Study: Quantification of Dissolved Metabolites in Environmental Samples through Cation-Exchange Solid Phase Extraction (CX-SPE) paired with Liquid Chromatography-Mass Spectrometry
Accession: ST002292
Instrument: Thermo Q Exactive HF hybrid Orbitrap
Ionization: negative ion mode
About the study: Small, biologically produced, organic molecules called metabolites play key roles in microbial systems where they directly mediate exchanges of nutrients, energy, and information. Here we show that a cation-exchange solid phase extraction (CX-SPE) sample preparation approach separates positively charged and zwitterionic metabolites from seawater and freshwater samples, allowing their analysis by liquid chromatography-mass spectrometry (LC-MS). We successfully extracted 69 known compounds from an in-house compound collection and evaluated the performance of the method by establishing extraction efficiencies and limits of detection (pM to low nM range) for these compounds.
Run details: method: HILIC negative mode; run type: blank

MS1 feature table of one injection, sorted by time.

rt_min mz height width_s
19.79 217.084 4.3e4 30
19.83 214.080 2.1e5 88
19.83 170.996 4.6e4 115
19.84 506.832 4.1e4 57
19.84 377.983 3.6e4 9
19.86 227.057 6.7e4 18
19.86 66.017 4.4e4 10
19.88 210.932 3.5e4 20
19.88 121.003 3.5e4 19
19.89 121.059 7.2e4 23
19.89 113.023 5.5e4 9
19.89 259.095 3.9e4 22
19.89 282.111 3.7e4 22
19.89 256.085 3.6e4 8
19.89 101.980 3.4e4 11
19.91 210.078 1.4e5 104
19.91 128.046 4.1e4 67
19.91 231.089 3.8e4 19
19.91 187.073 3.6e4 9
19.91 215.057 3.5e4 11
19.92 190.081 4.1e4 8
19.92 138.987 3.7e4 4
19.92 271.095 3.4e4 32
19.92 252.100 3.4e4 24
19.94 61.027 9.4e4 15
19.94 194.940 4.7e4 24
19.96 114.935 7.3e4 14
19.96 227.105 3.9e4 23
19.97 200.057 9.8e4 25
19.97 92.013 4.3e4 20
19.99 232.925 8.8e4 170
19.99 227.170 5.9e4 6
19.99 253.084 4.5e4 31
19.99 242.176 3.9e4 10
19.99 260.874 3.6e4 12
20.01 108.056 1.7e5 119
20.01 171.102 3.5e4 35
20.01 258.100 3.5e4 30
20.02 151.062 1.3e5 37
20.02 226.073 7.5e4 33
